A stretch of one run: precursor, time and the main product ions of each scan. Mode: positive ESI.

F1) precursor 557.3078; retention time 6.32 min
(95.086 13.3) (109.106 39.8) (111.048 11.5) (123.041 13.3) (123.114 11.3) (151.149 16.1) (165.155 14.0) (187.174 12.2) (191.008 13.3) (201.219 11.5) (221.226 16.1) (239.237 100.0) (240.245 20.7) (241.230 12.0) (244.991 13.3) (257.243 20.0) (300.143 14.9) (313.276 83.9) (314.276 40.2) (331.301 14.5) (339.169 20.9) (342.958 12.6) (345.894 11.7) (397.016 13.3) (427.186 12.0) (450.808 13.1) (494.277 12.9) (499.099 13.3)

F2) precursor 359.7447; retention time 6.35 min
(104.109 48.7) (112.992 28.9) (118.928 23.5) (136.932 28.5) (148.035 20.9) (154.943 40.8) (192.956 31.8) (210.967 30.3) (222.016 21.3) (231.132 28.9) (233.139 35.0) (236.980 29.6) (237.118 21.3) (251.163 22.7) (253.772 26.7) (254.994 25.6) (258.105 27.1) (261.155 100.0) (263.165 21.3) (263.841 24.9) (270.054 24.2) (270.160 88.8) (273.776 25.6) (276.106 22.4) (296.050 30.3) (302.146 25.6) (303.150 22.4) (321.111 22.7)

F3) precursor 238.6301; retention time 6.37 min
(102.928 11.4) (107.087 8.8) (118.922 46.1) (120.950 8.8) (121.106 8.0) (122.911 7.1) (134.943 7.6) (136.932 100.0) (144.940 8.8) (154.942 31.5) (162.948 7.1) (172.955 7.6) (174.952 10.5) (176.963 7.3) (187.946 8.6) (192.956 7.7) (193.967 18.6) (198.936 7.5) (198.978 7.6) (199.066 7.6) (199.993 7.5) (200.929 7.2) (206.047 9.2) (208.957 8.8) (211.982 13.2) (212.986 7.6) (216.981 8.6) (230.993 7.6)

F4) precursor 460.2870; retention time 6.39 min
(97.025 5.5) (120.963 16.1) (146.983 7.0) (176.993 67.3) (178.994 5.9) (192.958 5.4) (195.009 22.9) (272.934 5.5) (303.376 6.2) (319.265 7.6) (330.824 5.4) (331.653 7.1) (335.393 6.8) (337.278 16.0) (339.026 5.4) (341.868 6.6) (351.954 6.1) (370.031 5.8) (370.973 8.0) (399.211 8.5) (399.226 8.1) (399.233 13.0) (400.233 5.6) (401.227 7.2) (417.236 100.0) (417.296 6.8) (418.241 23.6) (419.244 5.5)

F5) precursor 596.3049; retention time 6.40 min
(99.084 7.2) (109.100 8.2) (110.023 7.3) (119.086 8.2) (120.967 35.8) (122.970 9.3) (146.982 50.6) (191.025 8.2) (195.010 8.1) (207.999 100.0) (208.034 7.8) (209.004 13.0) (228.980 7.2) (246.958 8.2) (282.980 7.8) (284.969 12.8) (375.031 12.3) (389.307 64.6) (390.309 21.9) (394.333 7.0) (411.286 30.1) (417.006 9.1) (420.905 9.0) (507.223 9.1) (509.257 11.4) (535.274 8.1) (536.276 10.4) (594.360 9.5)

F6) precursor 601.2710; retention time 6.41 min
(104.105 75.6) (106.063 57.3) (184.075 64.6) (262.014 62.2) (262.253 62.2) (266.914 57.3) (275.049 64.6) (288.988 59.8) (313.261 81.7) (337.093 62.2) (343.024 75.6) (345.247 59.8) (375.286 100.0) (377.243 63.4) (379.907 65.8) (394.099 74.4) (425.263 56.1) (428.257 61.0) (434.913 80.5) (445.477 74.4) (453.099 56.1) (460.825 56.1) (468.970 68.3) (499.228 63.4) (524.185 57.3) (532.882 56.1) (554.042 62.2) (599.228 56.1)

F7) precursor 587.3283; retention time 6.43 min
(104.107 7.5) (105.114 3.4) (106.051 3.7) (125.075 4.1) (134.114 4.0) (178.108 3.2) (184.072 10.1) (219.005 3.2) (259.094 4.5) (293.062 3.9) (311.232 4.0) (358.035 4.4) (358.359 3.9) (405.294 3.7) (411.008 4.2) (417.806 4.5) (428.829 3.4) (443.228 3.3) (452.236 3.4) (452.833 5.5) (453.277 5.8) (457.529 3.5) (472.787 3.6) (499.788 3.2) (531.129 3.4) (547.284 3.5) (567.307 3.8) (587.321 100.0)

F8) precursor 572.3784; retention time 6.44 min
(91.049 12.3) (104.112 17.0) (106.046 14.0) (121.102 29.0) (123.116 12.5) (135.116 11.8) (146.986 22.1) (171.118 14.0) (173.029 12.5) (184.075 100.0) (187.144 13.5) (213.160 12.5) (219.064 19.2) (261.177 15.5) (276.917 17.7) (313.275 13.8) (315.265 18.4) (337.101 12.3) (365.308 23.6) (366.319 17.4) (371.126 20.1) (389.303 78.4) (390.307 33.7) (402.289 22.4) (415.158 17.0) (438.806 13.0) (491.026 16.2) (526.260 13.5)

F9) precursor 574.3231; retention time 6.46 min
(95.086 14.5) (98.987 7.0) (104.106 13.1) (106.050 21.9) (107.087 8.1) (121.100 9.4) (123.117 7.0) (131.086 8.2) (133.100 7.5) (145.101 6.7) (146.976 7.9) (147.115 8.7) (151.148 6.9) (155.009 13.9) (173.022 16.7) (175.147 7.5) (184.071 28.3) (185.132 17.9) (189.164 9.0) (203.181 14.4) (217.199 7.1) (242.044 11.2) (315.265 14.4) (316.265 8.9) (389.306 100.0) (390.306 23.9) (402.297 14.9) (403.300 6.8)

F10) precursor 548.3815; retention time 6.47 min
(104.111 11.8) (145.110 10.6) (151.004 8.3) (184.076 100.0) (185.070 14.5) (195.009 11.4) (200.156 11.4) (233.006 11.8) (258.099 10.4) (271.952 11.0) (286.880 9.8) (300.867 10.4) (344.109 11.2) (349.386 10.4) (365.301 11.2) (368.871 9.6) (370.869 8.9) (388.850 8.7) (389.848 12.5) (420.777 8.9) (439.495 15.4) (446.507 9.8) (459.088 8.3) (481.490 12.1) (496.767 9.1) (507.217 10.8) (525.242 12.1) (530.358 9.1)

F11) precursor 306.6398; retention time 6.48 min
(95.083 17.3) (109.102 19.9) (118.925 21.0) (121.100 16.7) (131.088 17.7) (135.119 12.5) (136.932 100.0) (140.923 13.9) (141.089 13.2) (147.118 24.7) (154.943 45.2) (162.946 21.9) (165.129 12.6) (172.952 17.7) (174.945 18.2) (184.072 35.3) (192.958 88.1) (204.917 13.0) (207.053 13.0) (209.048 13.4) (210.969 85.9) (212.977 15.6) (228.977 25.3) (233.099 14.5) (240.035 12.5) (240.100 19.5) (241.116 18.4) (279.134 13.0)

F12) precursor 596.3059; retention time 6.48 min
(104.107 11.3) (111.081 4.9) (120.968 11.8) (128.039 5.3) (159.120 4.8) (175.148 4.8) (176.993 9.5) (189.988 6.1) (196.010 10.4) (207.997 61.3) (258.060 4.8) (282.032 7.1) (389.302 17.4) (390.303 7.4) (411.285 13.0) (429.294 5.8) (429.377 5.3) (440.659 4.9) (491.250 22.0) (492.252 10.5) (507.224 6.6) (508.203 7.1) (509.262 100.0) (510.265 32.2) (512.272 5.1) (525.233 9.7) (535.272 27.3) (536.278 10.6)

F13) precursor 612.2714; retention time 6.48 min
(135.053 7.6) (246.917 8.3) (266.069 9.0) (365.131 10.0) (371.223 17.7) (373.172 11.0) (373.249 9.1) (424.869 9.6) (427.249 10.6) (438.664 9.8) (468.663 8.4) (472.047 9.3) (478.860 10.0) (489.589 7.8) (507.217 100.0) (507.308 9.3) (507.743 11.3) (508.150 8.4) (508.228 32.8) (525.231 73.5) (525.305 10.5) (526.237 32.6) (526.281 11.8) (534.762 10.6) (535.282 8.3) (543.217 8.4) (547.517 7.6) (579.712 10.8)

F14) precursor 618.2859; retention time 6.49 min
(131.082 12.2) (137.131 10.6) (184.075 11.7) (196.982 11.0) (216.985 10.6) (227.981 10.3) (236.151 10.1) (272.155 10.1) (273.256 11.5) (284.009 15.2) (293.191 10.8) (315.268 11.5) (331.272 12.6) (335.254 10.3) (345.209 10.6) (361.190 20.0) (377.150 12.2) (389.285 12.0) (433.322 11.5) (470.211 12.0) (502.264 11.0) (509.260 10.3) (513.232 52.2) (514.243 19.8) (529.203 12.2) (531.241 100.0) (532.253 26.2) (580.115 10.6)

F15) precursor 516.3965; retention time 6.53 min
(104.107 100.0) (111.119 26.2) (122.068 39.9) (122.840 27.4) (132.103 64.9) (133.106 44.6) (155.068 35.1) (191.071 38.7) (193.143 38.7) (203.044 25.6) (232.924 33.3) (266.888 37.5) (276.070 32.7) (295.134 25.6) (302.873 25.6) (320.912 26.2) (322.837 29.2) (359.676 27.4) (366.231 39.3) (371.157 35.7) (378.873 28.0) (383.200 40.5) (385.182 26.2) (386.898 26.8) (418.841 27.4) (420.345 38.1) (432.774 29.8) (449.823 30.4)

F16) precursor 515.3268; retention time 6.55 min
(104.114 100.0) (109.102 84.7) (127.035 72.2) (132.106 73.6) (133.106 94.5) (135.120 72.2) (156.039 75.0) (156.061 100.0) (181.028 66.7) (203.048 94.5) (221.116 77.8) (227.059 66.7) (229.070 73.6) (243.033 95.9) (259.078 72.2) (263.056 76.4) (266.901 82.0) (277.145 66.7) (294.166 72.2) (311.249 65.3) (334.151 73.6) (343.020 70.9) (353.275 72.2) (406.169 70.9) (410.815 75.0) (414.238 66.7) (414.283 75.0) (458.841 86.1)

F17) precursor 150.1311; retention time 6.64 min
(91.059 5.1) (94.075 4.8) (106.069 7.4) (120.081 30.3) (134.097 61.5) (135.105 100.0) (136.107 13.5) (150.128 13.7)

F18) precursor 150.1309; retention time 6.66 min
(91.052 4.2) (108.086 3.9) (117.075 3.0) (118.066 4.6) (119.072 4.8) (120.081 10.2) (121.085 5.8) (134.097 62.6) (135.104 100.0) (136.106 10.3) (150.127 10.0)

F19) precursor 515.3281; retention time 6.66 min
(77.938 55.1) (150.058 66.7) (237.903 73.9) (244.045 53.6) (259.081 75.4) (264.882 63.7) (292.911 75.4) (301.976 59.4) (312.837 59.4) (320.833 65.2) (321.853 79.7) (331.210 100.0) (353.257 59.4) (376.860 69.5) (384.189 65.2) (391.172 50.7) (395.913 57.9) (412.312 60.9) (415.003 85.5) (419.834 78.2) (420.193 75.4) (440.805 55.1) (444.849 69.5) (445.295 50.7) (451.993 86.9) (461.781 66.7) (462.817 55.1) (469.274 66.7)

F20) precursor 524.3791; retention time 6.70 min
(125.001 18.0) (130.097 8.8) (168.982 8.6) (184.073 100.0) (184.223 10.7) (185.077 27.5) (209.976 10.2) (211.064 8.8) (248.081 13.5) (259.110 8.6) (316.173 12.9) (316.899 12.7) (330.935 7.8) (332.857 11.7) (341.309 17.6) (342.298 8.6) (342.887 8.2) (353.036 11.5) (356.898 8.0) (371.816 9.4) (374.245 8.2) (414.262 8.8) (431.689 7.8) (432.856 10.5) (450.827 8.0) (459.292 10.0) (466.906 8.6) (477.215 8.4)

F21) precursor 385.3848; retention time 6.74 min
(96.092 12.3) (106.903 13.6) (110.985 15.6) (127.911 13.3) (137.134 13.3) (179.068 13.8) (188.913 10.6) (214.922 10.9) (231.099 10.9) (239.866 13.1) (240.909 18.8) (244.907 13.3) (250.946 11.1) (255.077 12.3) (267.275 11.4) (268.895 10.9) (285.312 10.6) (295.883 10.4) (296.846 11.4) (300.833 11.1) (308.094 11.4) (314.202 11.1) (317.258 15.6) (324.324 100.0) (325.331 53.1) (343.205 14.8) (367.194 10.9) (375.013 12.1)

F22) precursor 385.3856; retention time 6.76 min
(109.100 11.8) (150.015 7.4) (154.947 9.0) (159.021 8.0) (160.077 7.8) (161.091 10.6) (182.018 10.0) (186.927 14.6) (205.040 7.0) (220.874 7.0) (230.920 12.6) (267.260 8.4) (294.092 15.8) (295.144 6.2) (297.285 8.0) (297.896 12.4) (300.847 10.8) (300.909 12.6) (313.903 11.6) (320.207 18.6) (324.097 10.0) (324.327 100.0) (325.329 44.1) (326.351 9.8) (336.915 7.0) (337.182 9.2) (352.881 10.0) (382.882 7.4)

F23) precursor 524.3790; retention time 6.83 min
(104.107 37.3) (105.112 4.2) (106.055 4.8) (151.136 3.9) (155.006 3.7) (163.016 4.3) (181.028 4.4) (184.074 100.0) (185.040 3.9) (185.077 12.1) (186.079 3.7) (225.004 3.9) (258.115 9.1) (260.053 4.6) (314.880 3.9) (341.303 17.3) (342.308 6.6) (352.820 4.9) (358.100 4.1) (369.166 4.8) (381.865 3.8) (384.143 4.1) (401.338 4.3) (412.474 3.9) (423.234 3.7) (426.093 3.7) (431.855 3.9) (506.370 9.1)

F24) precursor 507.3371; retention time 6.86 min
(104.111 74.2) (127.035 61.8) (171.056 43.8) (199.082 51.7) (230.114 65.2) (244.792 51.7) (290.841 69.6) (306.873 47.2) (322.973 52.8) (329.891 77.5) (349.922 42.7) (352.880 51.7) (357.136 55.0) (366.148 65.2) (371.882 42.7) (372.827 42.7) (382.819 47.2) (394.230 42.7) (396.834 43.8) (402.252 86.5) (416.896 56.2) (421.215 42.7) (423.883 66.3) (426.813 46.1) (428.010 48.3) (446.288 46.1) (447.833 52.8) (505.339 100.0)

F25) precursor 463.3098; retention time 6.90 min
(98.980 16.9) (131.085 13.1) (136.941 10.7) (155.014 10.7) (192.958 11.3) (194.943 18.2) (228.989 11.0) (248.883 13.4) (266.281 15.3) (292.303 10.5) (294.315 100.0) (306.894 13.4) (307.882 14.2) (312.323 47.7) (312.361 17.2) (324.911 18.8) (343.324 11.0) (352.885 11.3) (353.367 18.8) (355.087 10.5) (372.893 15.8) (375.854 13.4) (377.198 11.8) (395.219 11.3) (411.183 13.7) (427.229 11.8) (448.323 19.0) (461.271 18.5)

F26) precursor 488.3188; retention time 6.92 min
(97.104 4.3) (120.967 10.8) (136.933 4.5) (146.000 9.5) (176.992 68.8) (177.997 7.9) (192.955 4.3) (195.006 14.8) (202.107 4.9) (211.247 4.3) (238.900 4.6) (266.275 4.0) (280.109 4.6) (282.904 4.0) (295.305 4.9) (308.948 5.3) (346.954 6.4) (346.980 4.8) (365.302 14.8) (398.847 4.7) (400.869 4.1) (413.171 4.2) (427.254 8.8) (439.250 4.9) (445.270 100.0) (446.271 18.9) (448.263 4.4) (471.282 4.8)

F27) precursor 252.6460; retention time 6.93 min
(102.928 27.0) (118.922 95.5) (120.937 30.6) (120.997 14.3) (122.911 15.2) (127.004 17.7) (136.933 100.0) (138.943 21.4) (139.933 15.2) (140.926 15.7) (151.903 14.9) (154.942 54.0) (172.950 15.2) (174.944 16.3) (175.948 27.2) (175.966 15.2) (176.952 15.2) (179.975 15.2) (192.961 15.5) (194.980 17.4) (198.964 18.3) (201.109 16.0) (210.957 19.7) (212.916 15.5) (212.976 15.2) (225.956 18.8) (231.117 16.3) (240.126 15.2)

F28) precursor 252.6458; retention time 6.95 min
(110.970 15.9) (118.919 26.0) (128.985 16.5) (136.931 100.0) (146.949 15.3) (149.068 14.4) (152.954 21.4) (154.939 30.6) (168.964 13.1) (172.958 13.8) (174.949 13.1) (179.932 21.1) (180.004 15.3) (180.097 21.4) (186.923 19.6) (190.952 16.5) (191.938 15.0) (192.955 23.2) (193.981 17.7) (194.967 21.4) (209.011 16.5) (209.947 15.6) (210.914 14.1) (216.925 15.0) (224.997 16.5) (234.937 14.4) (240.930 15.9) (243.067 14.4)

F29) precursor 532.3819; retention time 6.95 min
(104.107 39.1) (136.984 7.3) (146.980 21.1) (164.994 6.4) (194.936 6.4) (203.997 6.1) (205.995 6.4) (210.175 6.4) (262.023 7.4) (292.693 10.0) (327.199 9.9) (351.987 6.8) (352.024 7.9) (373.168 8.1) (381.751 7.7) (382.004 7.3) (389.925 6.2) (421.218 6.5) (454.269 6.6) (463.258 7.2) (468.827 8.1) (473.300 100.0) (474.304 46.1) (475.306 24.7) (486.257 6.6) (529.748 6.2) (530.289 7.2) (532.376 16.7)

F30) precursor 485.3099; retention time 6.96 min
(145.996 5.7) (164.011 6.3) (176.995 11.9) (194.997 4.5) (293.119 5.9) (308.943 5.0) (310.894 5.0) (311.122 5.3) (312.326 4.6) (319.665 4.8) (330.910 5.0) (338.168 4.7) (378.808 4.8) (388.877 5.0) (400.835 4.9) (401.162 5.3) (406.417 4.8) (416.651 4.6) (427.260 8.0) (428.828 4.5) (439.064 4.9) (441.771 5.8) (443.450 4.4) (445.268 100.0) (445.480 4.6) (446.267 5.9) (447.697 4.9) (483.290 5.7)

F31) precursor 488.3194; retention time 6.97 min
(176.994 35.6) (177.991 7.0) (178.988 6.7) (196.002 10.4) (224.893 6.7) (272.946 6.0) (282.896 8.9) (284.005 8.7) (294.309 5.5) (295.896 6.3) (313.260 5.6) (313.891 5.6) (316.856 5.7) (326.932 6.0) (347.294 6.0) (349.847 6.4) (362.871 6.5) (400.867 7.4) (404.173 5.6) (414.100 7.3) (422.837 5.6) (424.188 7.6) (430.260 7.0) (445.269 100.0) (446.271 17.7) (447.284 10.4) (457.409 6.1) (473.410 5.4)

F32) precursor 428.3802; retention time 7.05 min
(106.014 80.2) (121.067 42.6) (144.105 52.5) (158.960 57.4) (169.105 41.6) (185.190 42.6) (195.168 43.6) (207.097 48.5) (209.052 52.5) (210.075 51.5) (237.025 70.3) (237.080 40.6) (249.263 43.6) (252.902 49.5) (256.877 42.6) (276.865 43.6) (278.878 44.6) (281.070 38.6) (311.303 100.0) (312.875 57.4) (312.952 45.6) (314.874 34.6) (315.156 63.4) (327.089 62.4) (339.866 51.5) (344.261 34.6) (390.250 44.6) (394.871 51.5)

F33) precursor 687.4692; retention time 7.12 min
(104.109 10.2) (207.099 8.7) (235.130 7.7) (288.084 10.4) (288.923 10.8) (295.153 9.2) (351.192 8.5) (352.229 9.6) (354.279 10.0) (354.369 10.0) (355.222 100.0) (356.231 19.0) (357.234 10.4) (390.893 9.4) (392.827 9.2) (412.853 9.0) (446.834 10.8) (545.255 7.5) (571.732 8.8) (572.294 8.7) (599.368 9.2) (602.755 7.5) (604.764 9.0) (605.729 10.6) (611.675 7.3) (620.284 9.8) (643.224 7.5) (674.438 8.1)

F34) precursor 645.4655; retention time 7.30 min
(104.108 16.8) (105.109 14.2) (123.076 10.4) (132.105 13.9) (166.056 17.1) (178.103 13.9) (220.930 16.3) (237.109 10.2) (255.223 12.8) (262.928 10.2) (290.882 13.4) (328.850 13.1) (329.196 13.9) (334.184 10.7) (401.262 11.2) (409.827 11.2) (444.851 15.0) (524.736 10.4) (532.845 10.2) (549.195 13.9) (550.796 11.5) (575.365 13.1) (600.174 14.2) (606.259 11.0) (637.398 12.0) (643.215 9.9) (643.467 14.2) (645.456 100.0)

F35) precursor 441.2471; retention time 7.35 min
(106.949 83.1) (137.076 61.5) (158.961 61.5) (172.930 47.7) (196.892 86.1) (221.928 98.4) (236.972 100.0) (284.919 63.1) (286.884 66.2) (287.933 61.5) (308.898 47.7) (318.841 78.5) (320.848 44.6) (333.210 64.6) (334.858 60.0) (338.209 67.7) (339.382 81.5) (342.839 90.8) (354.887 41.5) (363.297 70.8) (364.866 75.4) (367.207 56.9) (384.374 53.9) (385.131 63.1) (388.839 43.1) (399.181 75.4) (437.095 44.6) (441.241 61.5)

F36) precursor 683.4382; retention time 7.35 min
(135.001 13.6) (184.064 12.4) (220.939 9.1) (245.107 13.0) (301.192 15.0) (301.918 9.4) (353.210 100.0) (354.212 14.5) (403.287 26.0) (412.867 10.0) (458.812 17.1) (480.854 12.4) (483.839 13.9) (500.871 11.5) (508.817 8.9) (515.767 15.0) (537.819 11.5) (542.774 12.4) (574.832 13.6) (585.676 15.6) (596.179 11.5) (603.324 11.8) (609.337 10.0) (628.352 12.1) (631.174 10.0) (635.326 13.0) (639.199 10.0) (665.380 13.6)

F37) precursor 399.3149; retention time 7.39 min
(115.846 50.8) (155.981 39.7) (165.050 84.2) (184.066 54.0) (211.134 79.4) (239.117 85.8) (252.904 84.2) (265.138 100.0) (274.886 57.2) (326.885 68.3) (331.225 52.4) (341.849 57.2) (348.850 82.6) (353.875 71.5) (358.883 49.2)

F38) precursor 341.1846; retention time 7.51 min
(105.001 53.4) (108.094 28.1) (110.108 33.7) (110.975 61.0) (111.981 46.6) (119.017 38.6) (123.016 28.1) (135.124 44.6) (147.009 30.9) (147.113 40.2) (153.024 39.0) (153.997 30.5) (165.020 100.0) (171.034 39.8) (183.033 67.9) (183.066 32.9) (184.043 79.1) (189.058 45.0) (193.051 47.8) (198.053 41.8) (202.048 43.0) (205.053 41.8) (206.053 31.3) (211.068 46.6) (223.065 61.9) (229.037 27.3) (233.083 36.9) (241.074 37.4)

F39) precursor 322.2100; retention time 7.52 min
(95.088 51.9) (105.072 100.0) (112.994 57.4) (123.120 50.0) (127.042 75.0) (133.101 96.3) (141.067 52.8) (142.083 50.9) (145.107 63.9) (149.132 62.1) (153.029 50.0) (159.081 48.1) (160.120 52.8) (161.135 62.9) (162.135 49.1) (165.027 48.1) (173.134 53.7) (179.031 50.9) (182.061 55.6) (183.115 58.3) (205.051 62.1) (206.061 49.1) (223.063 62.1) (226.945 50.0) (246.089 57.4) (247.211 62.1) (303.247 52.8) (320.128 49.1)

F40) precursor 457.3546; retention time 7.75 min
(126.950 18.8) (179.065 10.9) (191.079 11.7) (197.084 11.2) (288.882 13.6) (293.167 10.1) (294.928 10.9) (295.190 37.1) (296.207 10.1) (312.848 10.6) (313.205 34.9) (314.216 28.9) (316.865 13.9) (318.918 11.7) (320.918 13.9) (328.900 15.5) (331.217 14.4) (336.826 15.3) (340.033 11.4) (342.876 19.3) (388.285 10.1) (407.176 10.6) (417.176 16.1) (422.816 11.2) (433.204 10.1) (451.226 12.5) (455.287 10.9) (457.349 100.0)

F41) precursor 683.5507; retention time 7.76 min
(184.088 8.4) (188.926 6.9) (226.960 10.8) (294.071 7.4) (324.910 6.9) (345.132 8.3) (351.136 6.5) (352.222 8.6) (353.082 6.3) (353.209 7.2) (353.267 100.0) (354.197 6.6) (354.262 18.2) (355.185 7.2) (355.221 15.9) (356.228 9.5) (356.741 6.3) (362.822 6.2) (376.911 7.2) (382.121 6.0) (399.176 5.9) (443.199 9.8) (456.831 6.5) (471.209 9.6) (481.285 7.1) (483.173 7.2) (618.102 7.2) (623.457 6.3)

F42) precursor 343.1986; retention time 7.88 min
(93.008 12.3) (109.106 19.1) (110.976 13.7) (112.993 15.9) (121.101 11.8) (127.011 15.5) (133.111 15.0) (144.992 13.0) (145.025 14.1) (145.105 14.4) (153.021 25.0) (163.067 11.8) (166.021 23.7) (179.007 15.7) (182.077 14.6) (184.034 13.4) (205.014 12.5) (223.068 21.2) (224.079 14.1) (229.133 14.6) (231.102 15.3) (246.102 12.5) (249.108 16.9) (257.055 14.6) (263.103 12.1) (264.155 13.4) (269.157 20.7) (343.195 100.0)

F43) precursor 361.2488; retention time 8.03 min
(95.055 12.9) (104.967 10.0) (105.072 10.4) (109.062 10.8) (119.080 11.9) (121.100 11.2) (122.979 12.1) (123.082 49.0) (135.116 10.0) (136.087 10.4) (137.097 9.8) (147.119 9.1) (149.103 9.4) (155.143 10.0) (179.144 100.0) (180.156 11.8) (193.166 10.8) (227.183 12.7) (233.186 11.9) (236.868 8.9) (244.864 13.5) (250.931 8.9) (261.912 11.4) (290.160 8.9) (304.868 11.0) (307.225 9.6) (311.942 9.4) (361.246 14.6)

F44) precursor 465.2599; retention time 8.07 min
(141.086 12.1) (144.930 17.3) (194.936 23.9) (215.108 14.4) (269.054 18.0) (286.890 11.8) (313.874 13.1) (324.182 12.7) (335.148 11.8) (341.161 11.8) (371.229 20.6) (377.204 14.4) (384.884 17.0) (385.189 12.1) (387.214 19.3) (387.225 16.7) (389.246 14.7) (401.816 13.7) (402.838 14.1) (403.214 16.0) (408.249 12.1) (415.212 13.7) (423.226 14.7) (443.764 16.0) (447.238 100.0) (448.240 31.4) (449.261 22.9) (463.302 12.1)

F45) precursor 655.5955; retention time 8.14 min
(182.110 8.3) (246.115 7.3) (305.995 7.1) (322.920 7.4) (337.098 14.4) (337.241 7.8) (339.287 100.0) (339.687 7.3) (340.292 33.4) (341.291 9.1) (342.295 8.6) (357.152 7.3) (375.206 6.8) (428.860 6.8) (454.810 6.8) (456.305 7.3) (462.841 6.9) (494.903 9.4) (502.815 7.1) (510.727 7.1) (514.779 6.6) (544.784 6.8) (553.257 7.6) (587.788 7.1) (594.325 9.1) (652.512 7.1) (653.229 6.6) (653.326 7.3)

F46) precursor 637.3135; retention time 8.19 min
(147.119 12.0) (194.043 10.0) (226.952 8.6) (231.084 12.0) (239.049 8.8) (252.898 9.2) (319.239 9.0) (323.262 10.2) (332.952 10.2) (333.221 12.6) (337.019 11.5) (345.210 9.0) (351.224 9.0) (363.210 9.2) (389.856 8.6) (393.084 24.4) (485.144 10.0) (525.182 24.4) (526.179 9.4) (570.156 7.9) (581.241 100.0) (581.354 8.6) (582.245 51.5) (583.243 15.4) (583.284 10.5) (584.242 9.4) (585.671 8.3) (637.309 38.2)

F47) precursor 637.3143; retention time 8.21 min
(200.957 9.7) (226.947 20.1) (233.198 10.6) (249.162 9.8) (254.151 8.9) (263.115 7.9) (276.130 9.7) (295.120 8.8) (309.130 7.6) (314.161 7.0) (321.277 7.7) (322.284 7.3) (337.019 8.6) (351.884 6.8) (389.213 8.8) (393.085 26.9) (394.087 8.5) (408.802 7.0) (436.202 6.7) (453.110 7.3) (519.790 8.5) (523.162 7.6) (525.179 23.8) (526.190 7.0) (527.190 8.6) (581.245 100.0) (582.251 40.0) (584.248 6.7)

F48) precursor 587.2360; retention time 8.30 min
(111.048 6.3) (271.771 6.8) (282.890 7.2) (301.151 7.3) (316.234 8.2) (351.197 6.9) (375.067 7.5) (403.255 9.9) (413.255 6.6) (438.849 6.0) (439.324 6.0) (482.190 6.0) (483.217 6.3) (511.201 9.2) (511.250 7.5) (512.219 6.3) (527.199 5.6) (528.200 14.5) (530.231 6.9) (532.185 8.8) (537.159 5.8) (543.247 20.3) (544.210 5.8) (544.248 6.6) (544.260 10.5) (559.241 7.2) (570.308 6.0) (587.229 100.0)

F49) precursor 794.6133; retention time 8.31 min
(146.983 14.9) (173.030 12.5) (179.034 9.5) (184.075 100.0) (186.081 24.4) (188.156 13.0) (199.113 11.1) (200.951 16.0) (264.941 11.7) (284.217 9.8) (301.199 17.9) (334.887 10.0) (349.252 21.1) (379.167 15.2) (403.275 10.0) (453.770 11.9) (455.815 15.7) (511.370 10.6) (520.796 10.3) (565.371 14.6) (585.806 8.7) (596.791 8.7) (636.445 12.2) (705.131 9.8) (732.495 11.1) (740.436 9.2) (745.351 10.0) (791.628 11.1)

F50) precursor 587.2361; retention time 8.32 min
(113.066 5.0) (213.132 8.5) (293.093 5.9) (301.198 6.0) (318.884 5.0) (330.883 5.2) (337.870 7.2) (343.206 6.0) (365.159 5.1) (415.785 5.2) (455.216 5.7) (460.233 5.9) (466.221 5.4) (482.212 6.9) (483.216 10.1) (483.284 6.0) (485.229 5.5) (500.226 7.4) (510.201 6.1) (511.213 19.3) (516.306 7.0) (527.201 11.6) (528.217 7.0) (531.149 6.2) (543.241 18.2) (544.239 8.2) (555.210 6.0) (587.231 100.0)

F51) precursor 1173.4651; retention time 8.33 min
(226.950 9.4) (247.300 5.8) (411.179 5.6) (438.183 8.1) (586.009 8.4) (587.229 100.0) (587.375 9.0) (588.232 65.9) (588.599 5.3) (589.243 15.0) (590.226 5.2) (592.924 5.9) (596.714 3.8) (600.098 3.7) (770.748 4.6) (771.721 6.9) (776.694 4.1) (830.726 4.6) (939.977 7.2) (943.996 5.0) (947.711 6.3) (949.060 5.6) (970.726 4.0) (985.959 8.6) (1051.427 7.1) (1061.362 4.6) (1088.788 3.7) (1092.909 4.1)

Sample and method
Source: Acropora yongei
Mass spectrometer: maXis
Study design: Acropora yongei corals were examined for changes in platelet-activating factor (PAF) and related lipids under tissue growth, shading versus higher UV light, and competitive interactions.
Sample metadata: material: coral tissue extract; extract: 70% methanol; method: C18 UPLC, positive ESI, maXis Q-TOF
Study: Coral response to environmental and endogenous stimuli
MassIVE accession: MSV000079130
